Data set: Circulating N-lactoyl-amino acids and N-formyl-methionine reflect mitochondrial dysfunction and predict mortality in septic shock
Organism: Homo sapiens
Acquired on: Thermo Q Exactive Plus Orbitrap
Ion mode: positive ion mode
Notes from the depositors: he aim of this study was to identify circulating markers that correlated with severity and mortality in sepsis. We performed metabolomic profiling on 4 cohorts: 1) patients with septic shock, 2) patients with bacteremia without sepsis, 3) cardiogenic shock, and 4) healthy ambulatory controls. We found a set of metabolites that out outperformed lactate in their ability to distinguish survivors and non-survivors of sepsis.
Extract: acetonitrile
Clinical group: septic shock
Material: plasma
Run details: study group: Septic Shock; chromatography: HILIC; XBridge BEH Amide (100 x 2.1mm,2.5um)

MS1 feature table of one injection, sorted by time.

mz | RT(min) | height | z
526.358 | 2.20 | 7.3e4 | -
828.516 | 2.20 | 7.1e4 | 1
149.063 | 2.20 | 6.8e4 | -
478.329 | 2.20 | 6.4e4 | -
87.044 | 2.20 | 6.4e4 | -
134.081 | 2.20 | 6.0e4 | -
872.542 | 2.20 | 5.6e4 | -
570.355 | 2.20 | 5.3e4 | -
241.180 | 2.20 | 5.1e4 | -
548.371 | 2.20 | 5.0e4 | -
135.047 | 2.20 | 4.2e4 | -
423.275 | 2.22 | 4.4e5 | 1
340.248 | 2.22 | 4.3e5 | 1
220.060 | 2.22 | 2.0e5 | -
478.197 | 2.22 | 1.2e5 | -
164.074 | 2.22 | 1.2e5 | -
410.290 | 2.22 | 5.3e4 | -
142.869 | 2.22 | 5.0e4 | -
153.055 | 2.22 | 4.4e4 | -
335.160 | 2.22 | 4.3e4 | -
544.339 | 2.24 | 7.3e5 | 1
401.262 | 2.24 | 4.5e5 | 2
344.270 | 2.24 | 6.8e4 | -
115.050 | 2.24 | 5.6e4 | -
520.208 | 2.24 | 5.1e4 | -
562.327 | 2.24 | 4.3e4 | -
496.370 | 2.24 | 4.3e4 | -
521.343 | 2.26 | 7.2e5 | -
546.354 | 2.26 | 3.5e5 | 1
154.063 | 2.26 | 2.0e5 | -
533.842 | 2.26 | 1.0e5 | -
508.340 | 2.26 | 7.8e4 | -
211.108 | 2.26 | 6.9e4 | -
440.337 | 2.26 | 6.2e4 | -
251.127 | 2.26 | 4.9e4 | -
316.267 | 2.26 | 4.7e4 | -
582.748 | 2.26 | 4.6e4 | -
130.159 | 2.28 | 6.3e5 | 1
467.301 | 2.28 | 4.0e5 | 2
123.092 | 2.28 | 1.6e5 | -
